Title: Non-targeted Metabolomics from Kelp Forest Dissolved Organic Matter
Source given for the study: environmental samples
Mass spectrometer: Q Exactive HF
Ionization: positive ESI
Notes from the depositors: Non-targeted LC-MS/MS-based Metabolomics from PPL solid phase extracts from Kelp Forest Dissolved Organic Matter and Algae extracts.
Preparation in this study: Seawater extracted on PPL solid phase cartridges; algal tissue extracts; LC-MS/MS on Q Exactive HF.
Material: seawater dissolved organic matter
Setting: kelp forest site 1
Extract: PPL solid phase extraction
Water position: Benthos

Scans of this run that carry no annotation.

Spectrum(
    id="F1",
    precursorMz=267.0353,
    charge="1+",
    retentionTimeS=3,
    peaks=[(267.0352,0.203),(265.0198,0.235),(252.9834,0.278),(252.9534,0.012),(251.0043,0.079),(250.9700,0.037),(248.9886,0.055),(247.0125,0.066),(243.0159,0.012),(240.9467,0.030),(229.0271,0.018),(229.0014,0.382),(227.0224,0.112),(225.0419,0.064),(223.0262,0.017),(211.0268,0.055),(210.9901,0.019),(192.9825,0.028),(114.0738,0.032),(91.0578,0.948),(75.0267,0.027),(73.0474,1.000),(61.0110,0.027),(59.0316,0.015)]
)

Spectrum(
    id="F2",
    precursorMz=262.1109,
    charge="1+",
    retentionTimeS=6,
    peaks=[(239.0950,1.000),(239.0526,0.039),(224.0581,0.037),(221.0850,0.094),(91.0578,0.568),(73.0474,0.448),(55.0357,0.030)]
)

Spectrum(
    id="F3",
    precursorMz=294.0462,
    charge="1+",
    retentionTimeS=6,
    peaks=[(294.0454,0.185),(285.0095,0.308),(284.0253,0.133),(271.0300,0.203),(270.9966,0.061),(269.0141,1.000),(267.0003,0.111),(82.0686,0.054),(52.9058,0.055)]
)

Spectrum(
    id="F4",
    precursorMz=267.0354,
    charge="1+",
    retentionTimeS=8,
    peaks=[(267.0347,0.231),(265.0200,0.240),(254.9609,0.018),(253.9558,0.014),(252.9833,0.284),(252.9532,0.016),(251.9764,0.019),(251.0043,0.079),(250.9695,0.039),(248.9887,0.055),(247.0118,0.058),(240.9459,0.044),(229.0270,0.021),(229.0016,0.383),(227.0222,0.116),(225.0426,0.060),(223.0273,0.026),(219.9937,0.026),(211.0268,0.065),(210.9916,0.026),(192.9818,0.020),(114.0734,0.037),(93.0370,0.015),(91.0579,0.932),(77.0421,0.014),(75.0266,0.028),(73.0475,1.000),(61.0110,0.018)]
)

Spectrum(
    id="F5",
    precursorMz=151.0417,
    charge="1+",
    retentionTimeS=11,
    peaks=[(151.0410,1.000),(123.0804,0.760),(123.0444,0.319),(114.8579,0.206),(109.1020,0.408),(109.0652,0.587),(105.0703,0.440),(103.1405,0.198),(100.9359,0.623),(95.0859,0.739),(95.0496,0.274),(93.0548,0.472),(91.0581,0.231),(81.0704,0.641),(75.0442,0.312),(69.0581,0.262),(68.0100,0.236),(67.0550,0.495),(67.0297,0.217),(51.0472,0.203)]
)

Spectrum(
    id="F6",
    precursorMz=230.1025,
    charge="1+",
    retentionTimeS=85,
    peaks=[(230.1005,0.549),(220.2527,0.046),(220.2316,0.069),(212.0919,0.045),(185.0911,0.047),(170.1173,0.048),(170.0807,0.086),(168.0649,0.077),(156.1378,0.047),(156.1016,0.093),(152.0705,0.091),(138.0550,0.063),(127.0395,0.048),(126.0551,0.116),(125.0599,0.085),(124.0760,0.049),(114.0661,0.062),(111.0441,0.067),(110.0602,0.107),(109.0294,0.047),(99.0444,0.046),(98.0601,0.065),(97.0651,0.044),(96.0449,0.044),(95.0495,0.069),(85.0289,1.000),(84.0450,0.503),(83.0495,0.069)]
)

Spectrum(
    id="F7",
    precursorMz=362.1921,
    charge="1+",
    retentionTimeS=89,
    peaks=[(345.1656,1.000),(330.1661,0.170),(313.1400,0.076),(303.1554,0.950),(295.1291,0.200),(271.1290,0.112),(253.1185,0.411),(235.1072,0.066),(229.1181,0.099),(195.0650,0.090),(194.0814,0.130),(187.1076,0.218),(168.0661,0.093),(152.0700,0.076),(139.0389,0.125),(135.0440,0.164),(134.0601,0.136),(128.0712,0.095),(127.0866,0.134),(124.0751,0.078),(110.0604,0.093),(109.0765,0.070),(97.0765,0.153),(86.0605,0.183),(84.0449,0.081),(82.0656,0.064),(74.0970,0.097),(59.0610,0.063)]
)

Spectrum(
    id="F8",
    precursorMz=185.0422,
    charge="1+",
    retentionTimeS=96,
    peaks=[(185.0417,1.000),(157.1007,0.089),(139.0752,0.064),(132.9665,0.073),(126.0917,0.093),(125.1075,0.085),(125.0703,0.086),(125.0598,0.150),(125.0234,0.116),(117.9796,0.107),(111.0807,0.074),(111.0441,0.136),(99.0451,0.057),(97.0654,0.065),(93.0704,0.069),(86.0969,0.120),(84.9593,0.068),(69.0706,0.066),(69.0342,0.076),(57.0342,0.067),(54.9477,0.056),(53.9398,0.098)]
)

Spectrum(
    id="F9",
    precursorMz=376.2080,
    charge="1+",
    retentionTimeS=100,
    peaks=[(359.1812,0.692),(344.1833,0.177),(318.1550,1.000),(317.1711,0.476),(286.1280,0.133),(236.0918,0.137),(226.1082,0.236),(212.0915,0.144),(208.0969,0.276),(201.1232,0.132),(194.0812,0.614),(176.0706,0.308),(170.0811,0.130),(168.0654,0.118),(166.0861,0.128),(152.0705,0.413),(134.0602,0.347),(127.0868,0.146),(126.0552,0.312),(124.0762,0.204),(114.0917,0.184),(110.0605,0.152),(108.0810,0.297),(97.0763,0.278),(97.0653,0.212),(82.0657,0.733),(59.0611,0.117),(59.0498,0.219)]
)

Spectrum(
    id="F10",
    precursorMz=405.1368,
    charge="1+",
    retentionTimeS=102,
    peaks=[(405.1334,1.000),(298.1592,0.037),(209.0922,0.053),(201.8131,0.031),(168.0654,0.057),(167.0822,0.090),(84.0817,0.035),(84.0452,0.053),(75.0448,0.035),(74.0971,0.106),(57.0708,0.032),(56.0552,0.032)]
)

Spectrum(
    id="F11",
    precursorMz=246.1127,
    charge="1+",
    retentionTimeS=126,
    peaks=[(246.1106,0.596),(228.1019,1.000),(228.0759,0.026),(218.0653,0.048),(218.0405,0.067),(213.0795,0.044),(202.1229,0.239),(200.1424,0.028),(200.1074,0.517),(186.1276,0.042),(185.0836,0.328),(184.0760,0.028),(172.1117,0.026),(160.0754,0.028),(154.0858,0.027),(154.0504,0.027),(140.0710,0.028),(128.0705,0.029),(126.0556,0.028),(122.0602,0.026),(100.0762,0.034),(99.0445,0.217),(86.0604,0.038),(85.0290,0.033),(84.0449,0.055),(83.0498,0.041),(69.0343,0.036),(59.0500,0.032)]
)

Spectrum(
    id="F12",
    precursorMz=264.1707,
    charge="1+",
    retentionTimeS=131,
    peaks=[(247.1435,0.027),(246.1861,0.025),(246.1510,0.059),(246.1124,0.061),(235.1443,0.034),(232.0961,0.024),(220.1331,0.021),(218.1177,0.021),(214.1232,0.035),(204.1026,0.041),(204.0663,0.024),(193.1336,0.696),(190.1233,0.040),(176.1070,0.529),(175.1237,0.034),(172.0753,0.038),(164.1069,0.097),(146.0964,0.024),(143.0816,0.627),(126.0557,0.042),(122.0966,0.490),(116.0709,0.022),(114.0552,1.000),(105.0702,0.557),(89.0715,0.059),(84.0449,0.039),(73.0291,0.087),(72.0449,0.128)]
)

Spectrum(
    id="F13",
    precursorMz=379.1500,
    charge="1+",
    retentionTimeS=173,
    peaks=[(361.1780,0.627),(361.1319,1.000),(347.1637,0.423),(347.1232,0.673),(333.1379,0.468),(329.1121,0.442),(319.1290,0.472),(315.1281,0.540),(301.1527,0.351),(301.1151,0.354),(287.1323,0.441),(259.1075,0.357),(229.0859,0.456),(219.0784,0.840),(217.0965,0.610),(213.0914,0.561),(199.1099,0.324),(185.0962,0.410),(174.0922,0.309),(173.0962,0.543),(161.0963,0.360),(159.0806,0.316),(157.1010,0.359),(135.0445,0.311),(111.0444,0.309),(102.0552,0.420),(74.0970,0.775),(70.0657,0.458)]
)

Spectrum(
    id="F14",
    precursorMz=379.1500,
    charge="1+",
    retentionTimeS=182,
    peaks=[(379.1457,1.000),(361.1784,0.248),(361.1340,0.529),(347.1613,0.313),(347.1191,0.508),(333.1407,0.231),(319.1278,0.299),(315.1274,0.228),(305.1087,0.185),(301.1156,0.490),(277.1176,0.311),(229.0878,0.186),(227.1076,0.242),(220.1679,0.204),(220.1459,0.288),(213.0909,0.301),(201.0915,0.235),(197.0968,0.183),(189.0902,0.189),(187.1124,0.246),(187.0751,0.201),(185.0960,0.264),(183.0805,0.207),(173.0962,0.238),(171.0804,0.188),(159.0811,0.214),(157.1012,0.184),(74.0972,0.336)]
)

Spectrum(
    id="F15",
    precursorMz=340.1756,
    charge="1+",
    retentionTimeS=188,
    peaks=[(308.1141,0.067),(280.1550,1.000),(266.1391,0.076),(250.1291,0.202),(248.1284,0.052),(230.1173,0.050),(222.1350,0.069),(220.1327,0.076),(216.1034,0.048),(208.1190,0.375),(206.1175,0.125),(203.1066,0.225),(202.1227,0.093),(200.0918,0.056),(179.1069,0.073),(175.1119,0.124),(140.0707,0.091),(133.1016,0.052),(133.0497,0.177),(119.0859,0.123),(105.0703,0.053),(95.0861,0.120),(88.0398,0.750),(87.0448,0.048),(81.0705,0.052),(80.0501,0.130),(74.0971,0.167),(73.0291,0.071)]
)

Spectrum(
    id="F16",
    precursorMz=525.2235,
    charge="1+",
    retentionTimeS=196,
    peaks=[(525.2227,1.000),(507.2100,0.261),(493.1952,0.098),(461.1671,0.051),(451.1874,0.287),(433.1781,0.077),(423.1921,0.042),(419.1608,0.281),(401.1450,0.080),(316.1176,0.109),(306.8351,0.046),(303.3383,0.058),(218.0320,0.193),(203.9278,0.040),(83.0493,0.044),(74.0971,0.227),(70.0658,0.049),(55.0392,0.046),(52.0428,0.035),(51.8943,0.039)]
)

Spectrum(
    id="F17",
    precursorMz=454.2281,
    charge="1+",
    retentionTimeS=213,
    peaks=[(454.2316,0.203),(436.0967,0.028),(434.2857,0.023),(315.0200,0.020),(303.3167,0.039),(299.1288,0.022),(196.0965,0.035),(191.0157,0.024),(189.0923,0.022),(187.0749,0.028),(164.9703,0.021),(162.0542,0.027),(143.0859,0.027),(95.0496,0.034),(74.0971,1.000),(70.0655,0.032),(67.0549,0.023),(57.0705,0.075)]
)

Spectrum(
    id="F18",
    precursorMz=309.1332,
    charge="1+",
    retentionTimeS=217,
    peaks=[(291.1310,0.513),(277.1161,1.000),(249.1173,0.438),(245.1175,0.406),(233.0118,0.352),(231.0992,0.679),(231.0655,0.414),(213.0908,0.390),(203.1054,0.768),(203.0701,0.627),(189.0900,0.886),(189.0542,0.435),(185.0960,0.415),(175.1119,0.491),(175.0755,0.555),(164.0703,0.415),(161.0962,0.729),(161.0599,0.392),(159.0811,0.542),(147.0804,0.523),(145.1011,0.440),(143.0856,0.403),(131.0853,0.464),(121.1008,0.404),(119.0858,0.486),(109.0650,0.388),(105.0699,0.471),(95.0494,0.365)]
)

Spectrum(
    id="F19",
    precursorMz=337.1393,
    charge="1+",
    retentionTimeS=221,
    peaks=[(337.1369,1.000),(319.1241,0.164),(305.1121,0.259),(291.1266,0.156),(277.1163,0.386),(259.0996,0.199),(245.1188,0.138),(243.1119,0.146),(231.1032,0.221),(227.1073,0.138),(217.1231,0.134),(217.0851,0.251),(213.0906,0.219),(206.1172,0.219),(203.1058,0.175),(203.0706,0.147),(189.0910,0.168),(188.1078,0.142),(187.1123,0.149),(185.0964,0.173),(175.0754,0.168),(173.0963,0.203),(171.0799,0.169),(161.0960,0.182),(159.0806,0.173),(157.1017,0.163),(145.1015,0.142),(135.1170,0.147)]
)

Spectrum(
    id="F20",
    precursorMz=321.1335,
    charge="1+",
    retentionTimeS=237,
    peaks=[(303.1304,1.000),(289.1161,0.573),(275.1302,0.547),(261.1184,0.543),(247.1048,0.833),(243.1047,0.654),(233.1167,0.489),(218.1556,0.437),(215.1052,0.796),(215.0669,0.520),(203.1067,0.432),(201.0901,0.952),(197.0957,0.500),(189.0912,0.515),(187.1113,0.500),(187.0744,0.758),(175.0751,0.464),(173.0963,0.789),(171.1170,0.426),(169.1013,0.412),(159.1170,0.417),(159.0802,0.702),(157.1017,0.525),(145.1011,0.658),(143.0851,0.478),(140.0700,0.458),(124.0760,0.778),(105.0702,0.456)]
)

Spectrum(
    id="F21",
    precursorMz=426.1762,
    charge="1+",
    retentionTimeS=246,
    peaks=[(408.1648,0.034),(391.1405,0.062),(359.1151,0.037),(334.1311,0.037),(331.1210,0.034),(313.1066,0.057),(302.1060,0.035),(298.1116,0.033),(298.0736,0.036),(285.1113,0.047),(218.7922,0.113),(218.0846,0.036),(215.1075,0.041),(200.0741,0.072),(189.0903,0.049),(174.0582,0.038),(137.0599,0.037),(135.0807,0.034),(125.0604,0.034),(109.0651,0.037),(107.0864,0.041),(102.0554,0.042),(99.0445,0.037),(95.0496,0.046),(84.0811,0.035),(83.0495,0.039),(74.0971,1.000),(57.0708,0.081)]
)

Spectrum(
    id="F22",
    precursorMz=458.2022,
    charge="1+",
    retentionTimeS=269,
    peaks=[(382.1336,0.023),(345.0941,0.028),(327.1200,0.026),(317.1385,0.030),(307.1169,0.024),(303.3249,0.029),(275.0891,0.030),(274.1803,0.025),(273.1118,0.023),(257.1168,0.030),(255.1019,0.024),(217.9692,0.104),(215.1068,0.026),(213.0918,0.025),(211.1122,0.023),(193.0483,0.023),(189.0561,0.023),(183.0818,0.027),(181.0860,0.029),(163.0757,0.034),(137.0601,0.025),(121.0650,0.026),(111.0446,0.032),(105.0703,0.027),(95.0496,0.024),(83.0491,0.026),(74.0971,1.000),(57.0706,0.113)]
)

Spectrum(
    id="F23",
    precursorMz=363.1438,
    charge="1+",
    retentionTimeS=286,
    peaks=[(363.1469,1.000),(331.1213,0.448),(317.1392,0.302),(303.1275,0.421),(285.1128,0.491),(271.1010,0.446),(257.1177,0.658),(243.1009,0.509),(239.1068,0.352),(229.1217,0.521),(229.0851,0.392),(225.0899,0.342),(215.1066,0.535),(213.0913,0.329),(211.1122,0.442),(201.0909,0.412),(199.1119,0.298),(197.0968,0.381),(185.0965,0.342),(183.1162,0.311),(173.0961,0.435),(171.1174,0.335),(169.1012,0.382),(159.0806,0.323),(157.1015,0.420),(145.1020,0.316),(143.0856,0.309),(74.0970,0.292)]
)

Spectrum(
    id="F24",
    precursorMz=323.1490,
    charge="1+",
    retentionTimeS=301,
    peaks=[(323.1499,0.536),(291.0894,0.397),(263.1249,0.539),(263.0932,0.544),(245.1174,0.922),(245.0814,0.461),(235.0946,0.385),(231.0990,0.679),(217.1220,0.680),(217.0860,0.711),(203.1065,1.000),(203.0702,0.658),(199.1118,0.575),(189.0910,0.855),(185.0962,0.530),(175.1121,0.570),(175.0753,0.694),(173.0964,0.551),(171.1169,0.424),(163.0754,0.413),(161.0964,0.514),(159.0806,0.535),(157.1014,0.515),(147.0807,0.599),(145.1013,0.469),(143.0860,0.386),(133.1011,0.385),(83.0498,0.538)]
)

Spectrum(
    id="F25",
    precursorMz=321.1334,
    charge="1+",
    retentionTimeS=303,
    peaks=[(321.1317,0.845),(289.1121,0.377),(275.1280,0.450),(261.1133,0.680),(247.0974,0.359),(243.1014,0.660),(233.1168,0.493),(229.1228,0.449),(229.0858,0.462),(219.1000,0.444),(215.1069,1.000),(215.0706,0.362),(201.1267,0.408),(201.0908,0.975),(201.0555,0.389),(187.1120,0.723),(187.0754,0.542),(173.0964,0.869),(171.1173,0.371),(169.1010,0.392),(161.0966,0.357),(159.1168,0.463),(159.0806,0.713),(157.1013,0.529),(145.1013,0.580),(133.1011,0.360),(131.0855,0.387),(119.0856,0.392)]
)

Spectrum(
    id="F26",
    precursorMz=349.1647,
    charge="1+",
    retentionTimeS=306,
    peaks=[(349.1683,0.765),(289.1084,0.698),(271.1337,0.670),(271.0981,0.733),(257.1181,0.491),(253.1231,0.474),(243.1363,0.676),(243.1023,1.000),(229.1227,0.839),(229.0854,0.996),(225.1281,0.551),(225.0912,0.489),(215.1067,0.843),(211.1116,0.519),(201.0908,0.825),(199.1113,0.494),(197.0968,0.575),(187.1123,0.639),(187.0756,0.592),(185.0966,0.515),(183.1172,0.493),(183.0807,0.496),(173.0962,0.640),(171.1166,0.528),(169.1011,0.532),(159.0803,0.491),(157.1014,0.754),(145.1015,0.475)]
)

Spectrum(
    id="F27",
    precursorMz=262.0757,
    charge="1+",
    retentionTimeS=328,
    peaks=[(262.0753,1.000),(244.1358,0.030),(244.0978,0.025),(244.0621,0.037),(234.1188,0.035),(234.1101,0.023),(234.0809,0.679),(230.0822,0.066),(217.0534,0.041),(216.1095,0.042),(202.1267,0.031),(202.0887,0.119),(202.0568,0.020),(188.1424,0.022),(188.1099,0.028),(188.0695,0.041),(184.0862,0.020),(174.1001,0.032),(160.0749,0.029),(158.1051,0.022),(146.1051,0.030),(145.1012,0.026),(131.0861,0.019),(121.1016,0.020),(109.1020,0.017),(109.0641,0.022)]
)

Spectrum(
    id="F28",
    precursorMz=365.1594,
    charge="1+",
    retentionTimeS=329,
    peaks=[(365.1642,1.000),(333.1396,0.377),(305.1408,0.387),(287.1277,0.703),(273.1124,0.417),(269.1168,0.391),(259.1328,0.399),(259.0974,0.468),(255.1019,0.361),(245.1174,0.584),(245.0819,0.375),(241.1217,0.539),(231.0993,0.438),(227.1063,0.607),(217.1228,0.409),(217.0857,0.391),(213.1270,0.387),(213.0909,0.519),(203.1064,0.439),(201.0911,0.372),(199.1115,0.583),(199.0759,0.377),(189.0899,0.417),(185.0961,0.483),(175.1119,0.381),(175.0759,0.389),(173.0963,0.467),(157.1011,0.407)]
)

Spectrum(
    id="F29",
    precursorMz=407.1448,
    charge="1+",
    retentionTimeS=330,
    peaks=[(389.1327,0.052),(375.1174,0.984),(357.1070,0.950),(347.1183,0.164),(329.1086,0.282),(315.0959,0.451),(311.1012,0.053),(301.1096,0.066),(297.0864,1.000),(287.1286,0.057),(287.0958,0.051),(279.0748,0.078),(271.1049,0.059),(269.1186,0.058),(269.0903,0.167),(265.0603,0.060),(255.1016,0.051),(241.1190,0.068),(241.0847,0.066),(227.1069,0.068),(227.0800,0.051),(217.8704,0.052),(215.1066,0.054),(213.0907,0.056),(199.1118,0.062),(185.0964,0.062),(173.0961,0.051),(74.0971,0.081)]
)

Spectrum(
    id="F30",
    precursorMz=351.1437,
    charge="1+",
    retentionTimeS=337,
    peaks=[(351.1424,1.000),(291.1238,0.470),(273.1490,0.354),(273.1122,0.688),(259.0972,0.471),(245.1175,0.569),(231.1016,0.698),(227.1063,0.448),(217.1222,0.441),(217.0862,0.417),(213.1268,0.338),(213.0914,0.788),(203.1066,0.506),(201.0918,0.335),(199.1118,0.381),(199.0755,0.337),(189.0912,0.425),(187.1116,0.354),(185.0968,0.633),(175.0754,0.422),(173.0962,0.401),(171.1173,0.335),(171.0807,0.446),(159.0803,0.396),(157.1017,0.410),(145.1013,0.365),(143.0856,0.374),(119.0858,0.334)]
)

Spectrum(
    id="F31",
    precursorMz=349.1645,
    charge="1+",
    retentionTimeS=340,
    peaks=[(331.1526,0.550),(289.1399,0.658),(289.1083,0.607),(275.1346,0.750),(271.1331,0.837),(271.0970,0.645),(257.1178,0.652),(257.0814,0.523),(253.1219,0.511),(243.1380,0.732),(243.1012,0.858),(229.1219,1.000),(229.0857,0.734),(225.1273,0.511),(215.1055,0.888),(211.1122,0.724),(201.1265,0.533),(201.0909,0.924),(187.1119,0.642),(187.0754,0.490),(185.0960,0.562),(183.1171,0.688),(173.0962,0.787),(171.1171,0.501),(159.0804,0.632),(157.1011,0.606),(145.1012,0.565),(143.0858,0.527)]
)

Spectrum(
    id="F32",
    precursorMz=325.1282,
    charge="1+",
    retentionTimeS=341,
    peaks=[(293.1394,0.450),(265.1090,0.411),(247.1319,0.489),(247.0964,0.565),(233.1161,0.530),(233.0800,0.635),(219.1007,0.804),(215.1070,0.424),(215.0702,0.436),(205.1208,0.427),(205.0855,1.000),(201.0910,0.532),(191.1068,0.580),(191.0699,0.583),(189.0908,0.441),(187.1117,0.559),(187.0752,0.745),(177.0914,0.728),(173.0962,0.713),(163.0757,0.525),(161.0961,0.453),(159.1171,0.460),(159.0803,0.684),(147.0806,0.398),(135.0807,0.422),(127.0757,0.396),(119.0856,0.418),(109.0651,0.464)]
)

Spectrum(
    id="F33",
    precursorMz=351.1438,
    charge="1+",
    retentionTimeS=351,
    peaks=[(351.1407,1.000),(291.1237,0.583),(273.1491,0.411),(273.1122,0.652),(259.1327,0.451),(259.0976,0.595),(259.0683,0.434),(245.1174,0.891),(231.1010,0.978),(227.1068,0.553),(217.1215,0.494),(217.0858,0.693),(213.1264,0.433),(213.0913,0.845),(203.1062,0.751),(199.1118,0.519),(189.0915,0.584),(187.1122,0.491),(185.0963,0.859),(175.0759,0.446),(173.0961,0.581),(171.1171,0.449),(171.0806,0.512),(161.0961,0.481),(159.0807,0.525),(157.1010,0.584),(145.1010,0.429),(143.0855,0.462)]
)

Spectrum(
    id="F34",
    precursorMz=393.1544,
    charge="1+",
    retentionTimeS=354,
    peaks=[(393.1510,1.000),(333.1335,0.295),(315.1595,0.258),(315.1222,0.470),(301.1074,0.328),(287.1282,0.346),(273.1123,0.371),(269.1176,0.340),(255.1376,0.290),(255.1019,0.474),(241.1230,0.328),(241.0872,0.270),(231.0988,0.256),(227.1069,0.572),(213.1279,0.249),(213.0911,0.442),(199.1118,0.354),(197.0967,0.245),(187.1117,0.247),(185.0960,0.269),(183.1169,0.278),(173.0961,0.247),(171.1170,0.236),(169.1014,0.260),(157.1010,0.320),(121.0648,0.246),(109.0648,0.255),(74.0970,0.277)]
)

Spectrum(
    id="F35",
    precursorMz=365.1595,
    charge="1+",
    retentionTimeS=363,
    peaks=[(365.1576,1.000),(305.1384,0.521),(287.1271,0.729),(273.1119,0.587),(259.1324,0.670),(259.0960,0.429),(255.1008,0.407),(245.1172,0.627),(241.1216,0.528),(241.0872,0.402),(231.1013,0.652),(227.1068,0.719),(227.0706,0.392),(217.1213,0.383),(217.0862,0.505),(213.1275,0.407),(213.0908,0.604),(203.1068,0.459),(201.0921,0.436),(199.1117,0.717),(187.1122,0.377),(185.0959,0.544),(173.0962,0.588),(171.1167,0.470),(159.0801,0.425),(157.1010,0.639),(145.1013,0.442),(135.0808,0.373)]
)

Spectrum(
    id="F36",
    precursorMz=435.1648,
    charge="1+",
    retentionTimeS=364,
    peaks=[(435.1611,1.000),(357.1317,0.196),(315.1218,0.205),(311.1286,0.208),(297.1491,0.254),(297.1114,0.232),(283.1329,0.196),(269.1170,0.270),(265.1213,0.178),(255.1378,0.227),(255.1020,0.285),(251.1056,0.196),(241.1220,0.250),(239.1069,0.227),(237.1276,0.178),(227.1066,0.274),(223.1112,0.181),(217.9953,0.214),(213.0910,0.201),(185.0953,0.223),(159.0804,0.205),(157.1010,0.188),(135.0805,0.269),(109.0649,0.183),(107.0857,0.208),(95.0493,0.183),(83.0495,0.180),(74.0970,0.576)]
)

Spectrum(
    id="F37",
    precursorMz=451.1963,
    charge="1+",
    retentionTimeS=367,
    peaks=[(451.1945,1.000),(341.1395,0.195),(299.1280,0.221),(295.1338,0.161),(285.1125,0.302),(271.1324,0.161),(269.1182,0.171),(267.1372,0.178),(267.1013,0.202),(257.1181,0.162),(255.1015,0.166),(253.1220,0.225),(241.1226,0.185),(229.0858,0.168),(227.1072,0.174),(225.1273,0.198),(225.0915,0.186),(219.2739,0.200),(213.0914,0.207),(211.1120,0.169),(197.0969,0.182),(189.0915,0.169),(173.0966,0.168),(171.1172,0.161),(137.0603,0.181),(107.0859,0.202),(83.0498,0.172),(74.0970,0.489)]
)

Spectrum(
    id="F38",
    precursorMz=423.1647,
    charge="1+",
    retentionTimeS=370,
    peaks=[(423.1626,1.000),(345.1336,0.213),(313.1447,0.180),(313.1071,0.208),(303.1234,0.185),(299.1279,0.203),(285.1126,0.325),(271.1339,0.224),(271.0977,0.226),(267.1025,0.206),(257.1177,0.258),(253.0868,0.184),(243.1380,0.178),(243.1022,0.220),(239.1067,0.279),(229.0861,0.185),(225.0920,0.248),(215.1069,0.195),(213.1277,0.200),(213.0914,0.191),(211.1118,0.198),(201.0911,0.213),(199.1120,0.211),(197.0967,0.189),(173.0958,0.235),(159.0806,0.194),(109.0649,0.180),(74.0970,0.491)]
)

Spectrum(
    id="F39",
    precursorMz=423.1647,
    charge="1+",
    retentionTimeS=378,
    peaks=[(423.1620,1.000),(331.1186,0.268),(313.1068,0.238),(303.1233,0.261),(299.1276,0.326),(285.1119,0.445),(271.0961,0.351),(267.1013,0.246),(257.1166,0.360),(257.0809,0.225),(243.1013,0.267),(239.1061,0.280),(229.0861,0.280),(225.1274,0.224),(225.0909,0.254),(218.9449,0.226),(215.1072,0.302),(213.0912,0.248),(211.1128,0.361),(201.0914,0.223),(197.0972,0.306),(185.0964,0.229),(173.0958,0.224),(171.1166,0.266),(163.0753,0.224),(159.0805,0.235),(135.0805,0.221),(74.0971,0.454)]
)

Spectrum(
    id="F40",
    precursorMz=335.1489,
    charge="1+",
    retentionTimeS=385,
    peaks=[(335.1469,0.976),(303.1234,0.457),(275.1274,0.734),(275.0909,0.500),(261.1118,0.368),(257.1168,0.786),(243.1375,0.371),(243.1012,0.643),(243.0664,0.365),(229.1224,0.883),(229.0864,0.404),(215.1063,1.000),(215.0700,0.493),(201.1275,0.432),(201.0914,0.648),(197.0962,0.456),(187.1118,0.775),(187.0754,0.577),(183.1175,0.406),(173.0960,0.679),(171.1166,0.383),(169.1010,0.419),(159.1168,0.383),(159.0804,0.508),(157.1012,0.451),(145.1012,0.443),(143.0858,0.335),(119.0858,0.376)]
)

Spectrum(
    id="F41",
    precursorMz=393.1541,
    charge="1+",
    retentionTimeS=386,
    peaks=[(393.1497,1.000),(315.1597,0.328),(301.1074,0.366),(287.1280,0.285),(283.1335,0.253),(283.0965,0.258),(273.1130,0.350),(269.1535,0.262),(269.1178,0.339),(259.1331,0.260),(259.0966,0.251),(255.1338,0.397),(255.1054,0.387),(241.1227,0.365),(229.1224,0.243),(227.1067,0.427),(215.1066,0.257),(213.1270,0.311),(213.0916,0.351),(211.1121,0.252),(199.1117,0.317),(189.0906,0.270),(185.0964,0.329),(173.0961,0.345),(171.1161,0.257),(161.0970,0.246),(157.1008,0.286),(74.0970,0.241)]
)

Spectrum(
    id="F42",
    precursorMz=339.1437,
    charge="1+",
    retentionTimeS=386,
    peaks=[(339.1420,1.000),(279.1226,0.415),(275.0921,0.350),(261.1126,0.592),(247.0967,0.697),(233.1163,0.550),(229.0861,0.510),(219.1013,0.827),(215.1061,0.400),(215.0704,0.427),(205.1214,0.347),(205.0856,0.461),(201.0914,0.833),(191.1062,0.528),(191.0704,0.292),(187.1115,0.425),(187.0751,0.621),(177.0913,0.416),(173.0960,0.746),(161.0959,0.304),(159.0803,0.619),(157.1009,0.343),(147.0805,0.369),(145.1009,0.385),(131.0860,0.309),(119.0857,0.397),(107.0857,0.297),(105.0702,0.285)]
)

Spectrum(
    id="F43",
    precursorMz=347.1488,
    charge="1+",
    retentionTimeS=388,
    peaks=[(347.1463,1.000),(287.1280,0.702),(287.0872,0.562),(273.1484,0.333),(269.1170,0.526),(259.1325,0.392),(255.1343,0.359),(255.1014,0.384),(241.1222,0.669),(241.0850,0.344),(231.0998,0.325),(227.1067,0.753),(227.0692,0.413),(223.1112,0.340),(215.1079,0.331),(213.1273,0.477),(213.0912,0.574),(199.1120,0.720),(199.0777,0.322),(185.0960,0.561),(173.0964,0.375),(171.1168,0.478),(171.0804,0.375),(169.1003,0.330),(159.0801,0.342),(157.1012,0.497),(145.1008,0.325),(119.0857,0.378)]
)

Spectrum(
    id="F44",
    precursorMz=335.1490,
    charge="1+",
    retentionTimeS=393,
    peaks=[(335.1463,0.779),(303.1225,0.420),(275.1279,0.645),(275.0926,0.426),(257.1171,0.533),(247.1326,0.351),(243.1357,0.372),(243.1022,0.526),(243.0674,0.342),(229.1225,0.790),(229.0863,0.365),(215.1428,0.350),(215.1066,1.000),(215.0703,0.421),(201.1266,0.465),(201.0906,0.620),(197.0967,0.424),(187.1117,0.694),(187.0752,0.498),(183.1167,0.391),(173.0963,0.667),(171.1166,0.378),(159.1165,0.440),(159.0800,0.438),(157.1009,0.462),(145.1012,0.384),(143.0857,0.337),(119.0856,0.346)]
)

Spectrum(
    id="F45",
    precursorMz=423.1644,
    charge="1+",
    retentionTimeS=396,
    peaks=[(423.1621,1.000),(317.1372,0.306),(285.1119,0.341),(271.1330,0.261),(271.0970,0.282),(267.1011,0.243),(257.1172,0.290),(253.1215,0.222),(253.0850,0.218),(243.1031,0.295),(239.1061,0.226),(229.1220,0.235),(229.0859,0.220),(227.1075,0.215),(225.0911,0.278),(215.1068,0.352),(211.1118,0.272),(201.0914,0.354),(199.1114,0.226),(199.0756,0.234),(197.0967,0.263),(189.0908,0.210),(187.1118,0.230),(185.0960,0.228),(109.0651,0.277),(107.0857,0.265),(83.0496,0.241),(74.0970,0.472)]
)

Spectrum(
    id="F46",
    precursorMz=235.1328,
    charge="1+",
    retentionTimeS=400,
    peaks=[(235.1318,0.678),(217.1219,0.185),(217.0860,0.142),(207.0995,0.157),(203.1060,0.240),(203.0702,0.334),(189.1273,0.271),(189.0910,0.180),(175.1480,0.138),(175.1118,0.846),(175.0754,1.000),(165.0909,0.123),(161.1329,0.213),(161.0962,0.472),(161.0598,0.352),(157.1011,0.237),(151.0743,0.123),(147.1168,0.382),(147.0804,0.658),(133.1013,0.422),(133.0649,0.270),(131.0855,0.210),(129.0697,0.137),(119.0857,0.550),(107.0857,0.170),(105.0702,0.301),(93.0705,0.136),(91.0547,0.182)]
)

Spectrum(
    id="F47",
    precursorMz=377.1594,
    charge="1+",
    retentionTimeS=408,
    peaks=[(377.1572,1.000),(317.1375,0.269),(299.1639,0.258),(299.1276,0.373),(285.1478,0.227),(285.1112,0.213),(271.1322,0.345),(257.1172,0.402),(253.1213,0.225),(243.1380,0.290),(243.1018,0.252),(239.1063,0.365),(229.1217,0.303),(229.0858,0.220),(225.1273,0.245),(225.0911,0.260),(215.1064,0.343),(211.1120,0.363),(201.0905,0.229),(197.0964,0.257),(187.1118,0.224),(185.0963,0.254),(183.1167,0.269),(173.0966,0.247),(169.1013,0.237),(157.1005,0.252),(119.0862,0.216),(69.0341,0.428)]
)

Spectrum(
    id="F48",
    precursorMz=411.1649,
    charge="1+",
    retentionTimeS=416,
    peaks=[(411.1614,1.000),(301.1071,0.146),(273.1126,0.177),(259.0966,0.175),(255.1019,0.170),(245.1178,0.160),(241.0867,0.195),(231.1015,0.201),(229.1224,0.141),(227.1073,0.150),(217.0861,0.182),(215.1068,0.140),(213.1275,0.162),(213.0911,0.171),(203.1062,0.167),(201.0916,0.160),(199.1118,0.173),(189.0908,0.145),(185.0960,0.151),(173.0965,0.145),(171.1171,0.153),(157.1018,0.148),(147.0807,0.154),(145.1013,0.160),(119.0858,0.179),(107.0858,0.151),(83.0496,0.161),(74.0971,0.428)]
)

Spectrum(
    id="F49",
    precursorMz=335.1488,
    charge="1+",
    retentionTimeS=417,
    peaks=[(335.1476,1.000),(303.1248,0.424),(289.1433,0.338),(275.1276,0.840),(275.0911,0.369),(257.1532,0.400),(257.1174,0.638),(247.1328,0.332),(243.1377,0.475),(243.1001,0.529),(243.0671,0.351),(229.1219,0.653),(229.0869,0.344),(215.1423,0.340),(215.1066,0.990),(215.0706,0.394),(201.1274,0.408),(201.0911,0.692),(197.0966,0.428),(187.1119,0.785),(187.0760,0.446),(183.1163,0.350),(173.0960,0.641),(161.0959,0.349),(159.1165,0.551),(159.0802,0.420),(157.1014,0.404),(145.1014,0.389)]
)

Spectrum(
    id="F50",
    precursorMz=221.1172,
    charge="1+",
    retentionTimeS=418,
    peaks=[(221.1159,0.937),(203.1062,0.339),(203.0697,0.189),(193.1218,0.150),(193.0850,0.171),(189.0909,0.417),(189.0542,0.187),(188.0827,0.159),(179.1071,0.205),(179.0703,0.172),(175.1481,0.131),(175.1120,0.303),(175.0752,0.179),(165.0550,0.177),(161.1325,0.262),(161.0961,1.000),(161.0598,0.535),(151.0755,0.152),(147.1167,0.310),(147.0804,0.382),(147.0440,0.126),(143.0856,0.152),(137.0600,0.182),(133.1013,0.702),(133.0649,0.326),(119.0858,0.544),(105.0702,0.430),(91.0542,0.171)]
)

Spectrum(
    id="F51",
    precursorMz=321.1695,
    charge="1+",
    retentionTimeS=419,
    peaks=[(321.1684,1.000),(289.1079,0.318),(261.1483,0.372),(261.1124,0.608),(247.1308,0.369),(247.0976,0.297),(247.0574,0.310),(243.1377,0.528),(243.1018,0.441),(233.1166,0.364),(229.1227,0.518),(229.0860,0.581),(215.1426,0.320),(215.1072,0.630),(201.1266,0.394),(201.0913,0.975),(187.1120,0.647),(187.0756,0.453),(173.1326,0.323),(173.0963,0.771),(171.1163,0.325),(159.1168,0.456),(159.0806,0.491),(157.1010,0.341),(145.1012,0.432),(131.0859,0.316),(119.0857,0.337),(105.0704,0.305)]
)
